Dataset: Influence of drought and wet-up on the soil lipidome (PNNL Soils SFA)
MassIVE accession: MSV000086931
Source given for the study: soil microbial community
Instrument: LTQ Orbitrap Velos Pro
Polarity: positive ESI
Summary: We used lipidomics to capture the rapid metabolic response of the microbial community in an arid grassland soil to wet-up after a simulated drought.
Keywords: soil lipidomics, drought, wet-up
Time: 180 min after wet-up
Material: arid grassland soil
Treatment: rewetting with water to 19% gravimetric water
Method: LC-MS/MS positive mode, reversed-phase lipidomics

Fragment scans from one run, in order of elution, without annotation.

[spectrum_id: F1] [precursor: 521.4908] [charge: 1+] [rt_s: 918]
#|Peak m/z|Abund
1|223.1416|13
2|237.1434|12
3|241.2567|11
4|251.1968|13
5|255.1721|14
6|279.2536|13
7|293.3657|13
8|307.2376|12
9|429.4351|27
10|445.4862|13
11|447.4448|100
12|485.4947|14
13|503.4936|92
14|521.4832|22
END

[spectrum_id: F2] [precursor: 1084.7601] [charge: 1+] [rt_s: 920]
#|Peak m/z|Abund
1|592.5810|4
2|606.4096|11
3|643.3712|28
4|657.4014|55
5|661.4415|93
6|675.4375|100
7|919.7609|10
8|971.7173|8
9|1040.9386|5
10|1048.8423|6
11|1066.7794|68
12|1067.7623|5
END

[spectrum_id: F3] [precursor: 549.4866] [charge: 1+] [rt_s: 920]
#|Peak m/z|Abund
1|233.2841|7
2|237.2328|5
3|251.1815|30
4|299.2504|28
5|341.2249|13
6|357.2043|9
7|413.3766|12
8|425.2964|14
9|475.4765|7
10|481.3428|100
11|493.3220|7
12|513.4729|7
13|530.6105|11
14|531.5015|60
END

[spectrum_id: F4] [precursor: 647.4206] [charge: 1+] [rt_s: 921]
#|Peak m/z|Abund
1|379.3357|1
2|423.1792|2
3|479.2433|8
4|480.2825|1
5|535.2944|11
6|536.3378|1
7|579.4711|1
8|591.3925|17
9|605.5696|1
10|611.6506|1
11|628.5060|2
12|629.5116|9
13|647.4218|100
END

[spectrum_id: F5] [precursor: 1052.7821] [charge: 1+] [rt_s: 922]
#|Peak m/z|Abund
1|609.4570|12
2|610.3756|15
3|611.4257|16
4|627.3892|51
5|628.4059|100
6|629.4039|86
7|726.6957|4
8|903.6933|6
9|921.6350|4
10|939.8703|5
11|1016.7188|13
12|1024.6403|5
13|1034.8160|78
14|1035.8457|12
END

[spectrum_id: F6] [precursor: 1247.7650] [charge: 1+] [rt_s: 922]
#|Peak m/z|Abund
1|556.4092|9
2|692.4880|7
3|733.4835|15
4|839.5037|22
5|846.4708|40
6|861.5866|7
7|952.5516|83
8|1099.6692|100
9|1215.9598|5
10|1229.9357|22
END

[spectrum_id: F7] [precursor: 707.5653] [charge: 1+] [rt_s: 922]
#|Peak m/z|Abund
1|245.1090|16
2|358.2454|11
3|463.3951|10
4|576.4636|16
5|593.8416|13
6|594.4986|100
7|679.6016|5
8|688.7631|8
9|689.6047|25
10|707.5607|8
END

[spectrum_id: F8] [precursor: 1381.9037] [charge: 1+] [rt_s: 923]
#|Peak m/z|Abund
1|739.8252|12
2|1195.2809|9
3|1224.9922|10
4|1291.9559|12
5|1295.8906|14
6|1310.1135|9
7|1310.7224|10
8|1312.6487|19
9|1324.2191|11
10|1344.9867|9
11|1346.0225|16
12|1362.9628|31
13|1364.0352|100
14|1365.1528|11
END

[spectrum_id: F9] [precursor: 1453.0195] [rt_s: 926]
#|Peak m/z|Abund
1|1277.1057|100
2|1278.1451|88
END

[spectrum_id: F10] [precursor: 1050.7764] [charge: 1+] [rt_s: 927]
#|Peak m/z|Abund
1|609.4815|25
2|627.4075|100
3|919.7021|8
4|1032.8782|37
END

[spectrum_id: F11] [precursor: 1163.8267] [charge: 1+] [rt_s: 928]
#|Peak m/z|Abund
1|488.2678|5
2|565.4010|6
3|661.4985|6
4|734.5370|5
5|1025.8844|5
6|1042.1877|5
7|1073.9540|8
8|1095.9359|12
9|1110.0801|5
10|1128.1044|9
11|1131.8407|4
12|1135.6881|9
13|1145.9478|100
14|1146.8944|8
END

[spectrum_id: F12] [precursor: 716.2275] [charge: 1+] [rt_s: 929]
#|Peak m/z|Abund
1|184.0727|15
2|223.0632|14
3|237.0786|72
4|266.9985|26
5|281.0503|35
6|282.2785|22
7|285.0085|19
8|299.0609|14
9|300.2883|11
10|341.0170|62
11|353.3403|12
12|355.0690|100
13|359.0277|25
14|429.0870|12
END

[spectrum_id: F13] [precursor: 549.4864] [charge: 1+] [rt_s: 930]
#|Peak m/z|Abund
1|237.2142|13
2|251.2172|12
3|299.2176|55
4|341.2048|10
5|345.2062|8
6|357.2177|10
7|413.3598|12
8|425.2705|13
9|481.3214|100
10|493.4658|6
11|503.5179|6
12|513.4059|6
13|530.6216|8
14|531.5156|58
END

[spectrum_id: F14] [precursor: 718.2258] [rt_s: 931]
#|Peak m/z|Abund
1|164.0928|25
2|223.0636|23
3|237.0782|61
4|239.0754|22
5|281.0492|33
6|341.0165|41
7|343.0154|35
8|355.0691|90
9|356.0700|52
10|357.0667|100
11|429.0879|21
12|430.0891|19
13|431.0861|39
14|681.6133|24
END

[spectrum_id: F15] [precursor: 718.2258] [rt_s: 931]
#|Peak m/z|Abund
1|357.1366|13
2|371.1613|10
3|373.0621|16
4|429.1176|28
5|430.1061|22
6|431.1307|67
7|445.1204|17
8|446.2084|12
9|447.1342|31
10|669.0869|100
11|681.6915|12
12|683.1951|59
13|699.6872|37
14|700.6320|28
END

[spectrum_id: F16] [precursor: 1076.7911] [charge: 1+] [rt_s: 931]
#|Peak m/z|Abund
1|115.0429|41
2|292.8976|44
3|345.7278|51
4|365.0315|41
5|370.3093|44
6|399.8188|43
7|422.3952|55
8|453.8399|45
9|519.4124|75
10|604.4946|83
11|609.4000|100
12|658.2088|45
13|932.5330|52
14|1009.4407|48
END

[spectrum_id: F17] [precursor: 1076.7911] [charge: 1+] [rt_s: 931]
#|Peak m/z|Abund
1|609.4701|25
2|627.4481|100
3|945.7870|8
4|1040.9093|7
5|1058.8943|36
6|1059.8010|6
END

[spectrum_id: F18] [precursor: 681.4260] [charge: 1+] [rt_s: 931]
#|Peak m/z|Abund
1|381.3832|15
2|457.1763|14
3|481.2129|19
4|495.2683|11
5|513.2390|100
6|535.2963|21
7|537.2751|35
8|569.3014|53
9|591.3593|21
10|593.3384|14
11|625.3641|9
12|639.5659|14
13|645.6280|11
14|647.4208|15
END

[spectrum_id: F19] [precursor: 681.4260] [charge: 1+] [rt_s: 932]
#|Peak m/z|Abund
1|569.3812|16
2|625.4129|100
3|647.4998|12
4|662.6640|5
5|663.6276|18
END

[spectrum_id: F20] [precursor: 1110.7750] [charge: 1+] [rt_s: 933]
#|Peak m/z|Abund
1|592.3998|7
2|625.4958|4
3|643.4043|49
4|661.3936|100
5|675.4333|10
6|1092.8306|28
END

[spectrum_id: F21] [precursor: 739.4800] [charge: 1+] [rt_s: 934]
#|Peak m/z|Abund
1|680.6067|7
2|681.6515|35
3|693.6089|13
4|694.5479|8
5|702.6932|5
6|703.6667|17
7|706.8021|5
8|707.5715|7
9|720.6138|60
10|721.6030|100
11|722.6389|6
END

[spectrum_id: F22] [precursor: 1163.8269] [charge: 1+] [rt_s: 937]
#|Peak m/z|Abund
1|499.3170|14
2|621.2530|10
3|641.6756|10
4|741.6579|15
5|773.4665|11
6|983.9813|17
7|1001.8414|15
8|1048.9338|12
9|1064.7466|12
10|1110.0709|11
11|1113.6290|13
12|1128.1761|17
13|1145.9214|100
14|1146.8586|10
END

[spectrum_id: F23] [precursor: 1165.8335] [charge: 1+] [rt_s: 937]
#|Peak m/z|Abund
1|359.0706|5
2|1036.0433|5
3|1045.7979|5
4|1072.0905|5
5|1089.8097|6
6|1105.6207|6
7|1108.0607|7
8|1109.9774|8
9|1112.0658|8
10|1116.6008|5
11|1129.9546|10
12|1133.8132|14
13|1135.9845|6
14|1147.8650|100
END

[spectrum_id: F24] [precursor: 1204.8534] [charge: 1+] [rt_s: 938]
#|Peak m/z|Abund
1|648.6108|15
2|708.4525|17
3|740.6923|16
4|758.6374|23
5|768.6029|10
6|790.7883|16
7|850.6828|11
8|854.8670|11
9|904.7081|20
10|918.8389|22
11|936.6898|19
12|968.7192|20
13|1168.7764|17
14|1186.9119|100
END

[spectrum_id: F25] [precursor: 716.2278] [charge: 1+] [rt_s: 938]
#|Peak m/z|Abund
1|149.0445|4
2|184.0730|100
3|221.0837|4
4|223.0634|7
5|237.0788|34
6|266.9990|10
7|281.0506|19
8|285.0096|6
9|299.0614|5
10|341.0176|33
11|355.0694|62
12|359.0275|12
13|429.0863|10
END

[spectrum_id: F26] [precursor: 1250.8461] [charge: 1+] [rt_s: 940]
#|Peak m/z|Abund
1|571.5287|5
2|791.7371|6
3|827.4487|9
4|837.5597|13
5|922.9164|5
6|955.8018|6
7|995.6359|5
8|1163.9946|7
9|1164.9810|16
10|1192.9786|5
11|1214.9778|18
12|1218.7820|18
13|1232.8153|100
14|1233.7649|9
END

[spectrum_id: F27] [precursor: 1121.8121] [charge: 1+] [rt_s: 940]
#|Peak m/z|Abund
1|1063.9076|93
2|1085.6556|23
3|1103.9022|100
END

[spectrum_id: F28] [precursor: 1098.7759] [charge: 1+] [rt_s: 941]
#|Peak m/z|Abund
1|309.2896|4
2|643.4545|21
3|661.3578|100
4|671.4627|12
5|675.4504|6
6|689.4998|32
7|933.7481|4
8|985.8606|5
9|1062.5901|5
10|1080.8734|41
END

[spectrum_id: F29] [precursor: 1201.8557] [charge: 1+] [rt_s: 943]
#|Peak m/z|Abund
1|661.4306|10
2|793.5289|8
3|822.5058|11
4|841.8543|9
5|907.7919|17
6|964.9783|8
7|985.9369|11
8|1084.7970|14
9|1118.0525|12
10|1131.8923|13
11|1144.0789|8
12|1165.9528|21
13|1169.9133|26
14|1183.7882|100
END

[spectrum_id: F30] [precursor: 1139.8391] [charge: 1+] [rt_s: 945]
#|Peak m/z|Abund
1|592.1221|6
2|643.3157|15
3|644.3475|19
4|661.5643|16
5|662.5278|22
6|853.8572|9
7|854.8772|7
8|923.7443|6
9|994.7178|9
10|1079.6978|7
11|1095.7845|8
12|1103.9357|19
13|1121.8667|100
14|1122.7987|6
END

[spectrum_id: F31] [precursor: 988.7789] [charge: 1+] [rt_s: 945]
#|Peak m/z|Abund
1|111.0437|1
2|115.0749|1
3|143.0700|2
4|988.7763|100
END

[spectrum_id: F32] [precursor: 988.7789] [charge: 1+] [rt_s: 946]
#|Peak m/z|Abund
1|970.9843|100
END

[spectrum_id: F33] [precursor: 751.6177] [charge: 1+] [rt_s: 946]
#|Peak m/z|Abund
1|605.7083|10
2|629.6772|20
3|647.6662|100
4|665.6468|42
5|691.7192|4
6|709.7126|48
7|732.8604|5
8|733.6597|45
END

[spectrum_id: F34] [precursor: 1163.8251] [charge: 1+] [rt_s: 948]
#|Peak m/z|Abund
1|537.8275|5
2|886.5784|5
3|907.6033|5
4|927.6187|5
5|1013.7526|7
6|1070.8774|5
7|1097.8579|6
8|1099.9545|12
9|1127.9480|26
10|1131.8969|15
11|1133.1796|7
12|1135.4661|5
13|1145.8375|100
14|1146.6362|5
END

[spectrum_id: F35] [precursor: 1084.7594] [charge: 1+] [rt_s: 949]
#|Peak m/z|Abund
1|592.4624|5
2|615.4553|7
3|625.5120|5
4|633.4736|10
5|643.4047|45
6|661.3925|100
7|1066.8395|24
END

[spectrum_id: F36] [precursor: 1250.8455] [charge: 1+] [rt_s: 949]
#|Peak m/z|Abund
1|315.1316|6
2|837.6605|12
3|962.8579|6
4|1010.5465|6
5|1138.7302|7
6|1163.8708|8
7|1165.0692|26
8|1191.7445|7
9|1194.7428|6
10|1196.9181|6
11|1214.9783|8
12|1218.8124|10
13|1232.8257|100
14|1233.5037|6
END

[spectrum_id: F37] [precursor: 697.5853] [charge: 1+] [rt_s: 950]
#|Peak m/z|Abund
1|250.1792|11
2|498.4667|7
3|566.5385|10
4|592.5847|5
5|630.6433|12
6|639.6706|5
7|648.6262|100
8|661.7025|7
9|678.6709|16
10|679.6630|54
11|680.6285|12
END

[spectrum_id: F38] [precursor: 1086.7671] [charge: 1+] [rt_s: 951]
#|Peak m/z|Abund
1|593.4429|6
2|626.4239|5
3|627.4785|4
4|643.4583|22
5|644.4917|44
6|645.4853|35
7|661.5076|50
8|662.4914|100
9|663.4465|74
10|921.8716|5
11|1050.8749|5
12|1068.8683|48
END

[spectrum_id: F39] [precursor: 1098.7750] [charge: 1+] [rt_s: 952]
#|Peak m/z|Abund
1|615.3198|7
2|634.3978|7
3|635.3251|8
4|643.3674|16
5|657.4903|19
6|661.3647|71
7|671.2753|13
8|675.4283|100
9|689.5595|34
10|703.5090|11
11|933.8141|6
12|1062.7783|8
13|1066.7657|8
14|1080.8357|70
END

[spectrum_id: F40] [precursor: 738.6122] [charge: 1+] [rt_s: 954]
#|Peak m/z|Abund
1|680.6058|6
2|702.6788|7
3|703.7264|4
4|719.6696|19
5|720.6367|100
6|721.6186|8
END

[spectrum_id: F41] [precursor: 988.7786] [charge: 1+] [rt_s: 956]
#|Peak m/z|Abund
1|143.0701|2
2|988.7768|100
END

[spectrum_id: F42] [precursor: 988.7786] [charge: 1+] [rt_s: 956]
#|Peak m/z|Abund
1|970.8893|100
END

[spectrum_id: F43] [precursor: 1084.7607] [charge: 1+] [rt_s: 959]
#|Peak m/z|Abund
1|592.3440|5
2|643.4091|44
3|661.4154|100
4|919.7190|5
5|1066.7742|21
END

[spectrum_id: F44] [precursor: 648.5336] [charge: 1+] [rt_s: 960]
#|Peak m/z|Abund
1|250.1059|19
2|252.1625|6
3|296.1465|7
4|377.2549|10
5|412.1899|7
6|498.4464|7
7|507.4394|22
8|524.4659|7
9|536.3242|6
10|538.4423|9
11|592.3915|47
12|606.5595|12
13|630.5181|100
14|631.5638|8
END

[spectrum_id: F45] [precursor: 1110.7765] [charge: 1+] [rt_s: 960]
#|Peak m/z|Abund
1|592.4883|4
2|625.4020|7
3|643.4178|49
4|661.3925|100
5|1092.8231|22
END

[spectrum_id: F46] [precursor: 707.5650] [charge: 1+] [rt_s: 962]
#|Peak m/z|Abund
1|231.1117|18
2|344.2649|13
3|477.4299|15
4|576.5284|14
5|590.5089|11
6|594.4996|100
7|608.4836|72
8|633.6048|6
9|647.6121|8
10|665.6456|8
11|679.5131|6
12|688.6599|6
13|689.5907|28
END

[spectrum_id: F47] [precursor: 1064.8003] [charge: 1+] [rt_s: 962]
#|Peak m/z|Abund
1|609.4135|10
2|621.3969|7
3|623.5493|10
4|627.5513|46
5|641.3943|55
6|651.4116|4
7|804.8009|5
8|926.6464|4
9|928.8011|5
10|1020.7664|5
11|1028.9147|11
12|1030.0865|5
13|1046.8420|100
14|1047.9242|9
END

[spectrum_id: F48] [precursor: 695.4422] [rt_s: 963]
#|Peak m/z|Abund
1|583.3919|8
2|621.3783|8
3|639.3798|67
4|647.4504|100
5|676.6155|5
6|677.5460|18
END

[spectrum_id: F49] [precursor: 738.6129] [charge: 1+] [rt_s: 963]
#|Peak m/z|Abund
1|549.4645|4
2|597.5299|5
3|680.6902|5
4|693.6752|6
5|702.5977|12
6|703.5444|6
7|706.6180|6
8|719.7071|41
9|720.6319|100
10|721.5211|18
11|738.6162|48
END

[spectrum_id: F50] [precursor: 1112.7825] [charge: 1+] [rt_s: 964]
#|Peak m/z|Abund
1|593.4356|5
2|626.4639|5
3|643.4800|19
4|644.4720|48
5|645.4259|27
6|661.4305|40
7|662.4380|100
8|663.4248|70
9|947.8984|6
10|1094.7999|47
END

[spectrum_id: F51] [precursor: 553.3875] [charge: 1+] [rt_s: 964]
#|Peak m/z|Abund
1|95.0848|34
2|109.1008|32
3|121.1005|18
4|123.1165|23
5|135.1165|19
6|223.0960|58
7|225.0750|98
8|275.1269|23
9|277.1062|100
10|281.1367|41
11|281.2468|28
12|293.1369|25
13|331.1900|31
14|349.2008|27
END

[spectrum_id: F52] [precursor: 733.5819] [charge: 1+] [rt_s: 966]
#|Peak m/z|Abund
1|231.1164|14
2|344.2266|10
3|503.4104|15
4|602.4969|15
5|616.5863|6
6|620.4954|100
7|634.4966|43
8|705.5790|6
9|715.5895|12
END

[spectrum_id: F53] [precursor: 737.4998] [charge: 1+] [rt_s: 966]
#|Peak m/z|Abund
1|595.5110|7
2|596.5181|12
3|623.6014|7
4|645.5449|5
5|669.4954|4
6|679.6236|5
7|691.6852|6
8|701.6861|13
9|702.6605|4
10|705.7196|6
11|718.6345|41
12|719.5977|100
13|720.6240|10
END

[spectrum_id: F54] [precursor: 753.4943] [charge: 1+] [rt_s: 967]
#|Peak m/z|Abund
1|441.5004|10
2|459.4545|7
3|497.4576|5
4|514.4971|7
5|515.4053|6
6|573.5536|5
7|695.6827|5
8|707.6487|14
9|708.6293|32
10|717.7643|11
11|721.6014|10
12|734.7239|34
13|735.6612|100
14|736.5680|8
END

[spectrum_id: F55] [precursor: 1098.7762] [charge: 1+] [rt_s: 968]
#|Peak m/z|Abund
1|592.3522|6
2|606.4265|4
3|625.4514|5
4|643.4161|42
5|657.4637|26
6|661.3778|100
7|675.4073|69
8|766.6530|7
9|898.7859|4
10|933.8182|7
11|1080.7719|45
END

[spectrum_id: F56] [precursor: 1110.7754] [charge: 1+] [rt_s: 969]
#|Peak m/z|Abund
1|625.3779|5
2|643.4059|45
3|647.5667|5
4|661.4340|100
5|1052.8217|5
6|1092.8495|21
END

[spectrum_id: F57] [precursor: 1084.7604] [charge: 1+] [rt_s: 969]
#|Peak m/z|Abund
1|592.4203|5
2|629.4255|17
3|643.4254|45
4|647.4094|41
5|661.4058|100
6|919.7534|4
7|1066.2762|4
8|1066.9469|32
END

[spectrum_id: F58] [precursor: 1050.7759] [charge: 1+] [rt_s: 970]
#|Peak m/z|Abund
1|558.3523|5
2|609.4263|38
3|627.4327|100
4|901.7684|4
5|919.6956|7
6|1032.8271|28
END

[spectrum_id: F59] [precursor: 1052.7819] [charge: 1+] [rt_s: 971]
#|Peak m/z|Abund
1|559.4075|6
2|592.4969|4
3|609.4426|19
4|610.4842|37
5|611.4617|27
6|627.4897|48
7|628.5043|100
8|629.4659|70
9|921.7419|7
10|1034.8241|49
END

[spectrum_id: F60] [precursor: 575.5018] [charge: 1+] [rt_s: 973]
#|Peak m/z|Abund
1|135.0112|8
2|219.1456|14
3|237.1627|38
4|247.1982|9
5|265.2034|41
6|321.3298|16
7|325.3101|13
8|339.2526|9
9|501.4961|15
10|539.5454|8
11|556.5747|29
12|557.4833|77
13|558.4056|10
14|575.5097|100
END

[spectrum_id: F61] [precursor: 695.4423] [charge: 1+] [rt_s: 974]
#|Peak m/z|Abund
1|367.3032|6
2|583.3553|14
3|621.5704|9
4|639.4332|100
5|647.4672|74
6|676.6771|18
7|677.6175|62
END

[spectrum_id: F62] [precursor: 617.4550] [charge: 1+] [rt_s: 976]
#|Peak m/z|Abund
1|409.3132|10
2|425.3171|7
3|481.3785|12
4|493.3940|12
5|549.4266|100
6|599.5542|20
END

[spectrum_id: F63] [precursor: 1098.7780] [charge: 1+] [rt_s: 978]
#|Peak m/z|Abund
1|629.5753|5
2|643.4948|37
3|647.4173|8
4|657.5651|14
5|661.4520|100
6|662.1808|4
7|675.4545|29
8|1080.8450|32
END

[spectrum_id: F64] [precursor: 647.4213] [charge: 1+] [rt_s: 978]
#|Peak m/z|Abund
1|423.2798|12
2|479.3054|46
3|480.3454|7
4|535.3638|55
5|536.4008|5
6|579.4548|4
7|591.4493|100
8|605.6031|9
9|611.6498|5
10|628.8039|19
11|629.5900|58
END

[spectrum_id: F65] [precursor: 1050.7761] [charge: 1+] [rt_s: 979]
#|Peak m/z|Abund
1|558.4964|6
2|591.4077|4
3|609.5153|38
4|627.4290|100
5|919.7114|5
6|1032.8129|24
END

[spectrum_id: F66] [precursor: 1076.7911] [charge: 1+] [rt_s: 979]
#|Peak m/z|Abund
1|173.1277|24
2|201.1229|30
3|296.1965|37
4|314.2057|25
5|397.2429|34
6|422.3982|42
7|450.3925|33
8|496.3120|32
9|519.4146|78
10|591.3865|44
11|604.5052|62
12|609.3953|100
13|627.4065|28
14|632.4958|34
END

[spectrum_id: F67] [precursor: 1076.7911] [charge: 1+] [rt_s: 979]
#|Peak m/z|Abund
1|609.4250|42
2|627.4490|100
3|945.9473|5
4|1058.8031|25
END

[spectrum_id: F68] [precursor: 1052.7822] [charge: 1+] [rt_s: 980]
#|Peak m/z|Abund
1|201.1225|43
2|296.1954|40
3|397.2429|36
4|493.3981|32
5|494.4026|59
6|497.3130|32
7|579.4921|48
8|580.4958|39
9|592.3922|46
10|607.4871|38
11|608.4875|32
12|609.3940|44
13|610.3991|100
14|611.4012|60
END

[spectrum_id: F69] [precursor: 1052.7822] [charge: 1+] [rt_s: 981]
#|Peak m/z|Abund
1|558.4406|4
2|559.4749|6
3|609.4760|21
4|610.4559|36
5|611.4873|29
6|627.4631|45
7|628.4642|100
8|629.4677|71
9|921.7454|6
10|1034.7887|54
END

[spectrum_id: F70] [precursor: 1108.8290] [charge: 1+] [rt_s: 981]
#|Peak m/z|Abund
1|155.8048|19
2|224.1685|19
3|258.0930|22
4|322.3347|18
5|375.3433|20
6|476.0746|20
7|493.4002|35
8|511.4034|20
9|606.4888|24
10|609.3977|100
11|627.4011|28
12|724.2532|21
13|760.7647|20
14|862.2407|18
END

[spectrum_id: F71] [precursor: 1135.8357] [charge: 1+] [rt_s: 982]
#|Peak m/z|Abund
1|627.4857|14
2|628.4875|16
3|1076.9708|12
4|1077.8973|100
5|1117.8823|5
END

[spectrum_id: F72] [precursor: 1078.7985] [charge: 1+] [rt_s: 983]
#|Peak m/z|Abund
1|558.3717|4
2|559.3776|6
3|592.3878|5
4|609.4240|22
5|610.4160|45
6|611.4193|31
7|627.4143|62
8|628.4468|100
9|629.4241|76
10|947.7406|7
11|1060.7719|56
END

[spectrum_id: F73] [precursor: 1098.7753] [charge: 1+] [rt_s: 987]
#|Peak m/z|Abund
1|592.4387|5
2|643.4117|46
3|657.4768|5
4|661.4044|100
5|675.4977|10
6|933.7645|4
7|1080.8076|23
END

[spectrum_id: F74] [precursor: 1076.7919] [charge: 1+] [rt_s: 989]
#|Peak m/z|Abund
1|591.5174|5
2|609.4410|45
3|627.4520|100
4|945.8495|8
5|1058.9812|28
END

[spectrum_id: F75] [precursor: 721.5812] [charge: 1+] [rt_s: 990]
#|Peak m/z|Abund
1|245.1218|12
2|358.2697|8
3|477.4101|8
4|590.4615|14
5|608.4597|100
6|693.6041|4
7|703.6186|11
END

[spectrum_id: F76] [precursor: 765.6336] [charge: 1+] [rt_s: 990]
#|Peak m/z|Abund
1|376.3929|12
2|435.4297|10
3|436.4141|27
4|439.4245|8
5|481.4356|8
6|605.5606|100
7|623.5710|24
8|647.5709|5
9|723.6235|24
10|765.6350|11
END

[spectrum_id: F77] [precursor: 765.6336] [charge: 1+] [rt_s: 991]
#|Peak m/z|Abund
1|605.6489|10
2|629.6056|22
3|647.6197|100
4|665.6351|62
5|723.6904|43
6|747.5788|49
END

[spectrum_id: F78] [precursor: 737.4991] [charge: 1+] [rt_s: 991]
#|Peak m/z|Abund
1|380.3130|12
2|439.4355|5
3|582.4963|19
4|595.4105|5
5|596.4936|11
6|679.5334|15
7|691.6451|4
8|701.5574|15
9|705.6173|4
10|709.6929|5
11|718.6471|42
12|719.5873|100
13|720.5585|8
END

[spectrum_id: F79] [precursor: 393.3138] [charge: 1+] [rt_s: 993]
#|Peak m/z|Abund
1|199.1087|8
2|211.0857|8
3|251.1812|7
4|267.1664|31
5|268.1538|100
6|269.1733|29
7|283.2081|9
8|291.2095|5
9|297.2505|6
10|309.2240|15
11|323.2886|9
12|335.2655|29
13|375.3297|24
END

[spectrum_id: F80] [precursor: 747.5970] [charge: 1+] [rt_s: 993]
#|Peak m/z|Abund
1|245.1374|9
2|358.2459|6
3|503.4501|9
4|616.5236|14
5|634.4810|100
6|729.6327|10
END

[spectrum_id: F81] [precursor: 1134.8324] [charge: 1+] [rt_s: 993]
#|Peak m/z|Abund
1|627.5430|26
2|1076.8583|100
3|1116.9248|9
END

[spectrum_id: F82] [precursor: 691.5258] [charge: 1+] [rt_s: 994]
#|Peak m/z|Abund
1|261.1945|12
2|279.2060|36
3|451.2854|10
4|469.2785|21
5|519.5184|10
6|522.4866|8
7|537.5100|19
8|603.3368|31
9|617.4709|34
10|631.6920|7
11|655.5522|7
12|659.4532|100
13|672.5999|17
14|673.5671|79
END

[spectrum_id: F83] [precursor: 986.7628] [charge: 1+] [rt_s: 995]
#|Peak m/z|Abund
1|968.2664|28
2|968.9199|100
END

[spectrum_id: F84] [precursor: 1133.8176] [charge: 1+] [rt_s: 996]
#|Peak m/z|Abund
1|1075.8837|9
2|1097.7377|9
3|1101.9233|12
4|1115.8467|100
5|1116.8726|10
END

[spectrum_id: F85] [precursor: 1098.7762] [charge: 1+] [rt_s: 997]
#|Peak m/z|Abund
1|606.4879|6
2|625.4677|5
3|639.4080|5
4|643.4557|46
5|647.5123|5
6|657.4559|39
7|661.4618|96
8|675.4541|100
9|933.8610|7
10|1080.8434|42
END

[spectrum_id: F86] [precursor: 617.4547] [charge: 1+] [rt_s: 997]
#|Peak m/z|Abund
1|409.3094|10
2|425.2734|9
3|481.3666|13
4|493.3508|15
5|533.5338|4
6|549.4136|100
7|599.5266|22
END

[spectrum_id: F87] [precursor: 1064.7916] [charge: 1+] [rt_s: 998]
#|Peak m/z|Abund
1|609.4192|21
2|623.4417|41
3|627.4034|67
4|641.5434|100
5|926.6393|6
6|933.7968|12
7|1006.9535|6
8|1028.8014|10
9|1032.8354|5
10|1046.7500|93
11|1047.8608|10
END

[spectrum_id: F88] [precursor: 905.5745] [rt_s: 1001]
#|Peak m/z|Abund
1|567.3330|26
2|626.5146|13
3|627.3638|100
4|628.3149|9
END

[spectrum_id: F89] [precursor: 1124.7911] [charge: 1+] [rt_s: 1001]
#|Peak m/z|Abund
1|592.3815|5
2|625.3976|6
3|643.4136|55
4|657.4254|35
5|661.4327|100
6|675.4348|71
7|959.7167|7
8|1066.8068|12
9|1106.8608|39
END

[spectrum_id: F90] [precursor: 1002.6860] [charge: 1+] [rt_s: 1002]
#|Peak m/z|Abund
1|111.0439|21
2|115.0749|26
3|138.9571|21
4|143.0697|100
5|191.1558|16
6|215.7499|17
7|247.0955|26
8|507.6794|19
9|566.3467|18
10|653.6760|18
11|685.6422|20
12|798.0266|18
13|984.7181|45
END

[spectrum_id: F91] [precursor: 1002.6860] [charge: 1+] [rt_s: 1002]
#|Peak m/z|Abund
1|278.0266|9
2|424.1590|6
3|725.4069|5
4|856.6202|16
5|926.7666|5
6|934.7613|8
7|944.7075|11
8|958.6931|5
9|966.8214|15
10|967.8566|11
11|970.7430|9
12|983.9532|35
13|984.7840|100
14|985.7205|19
END
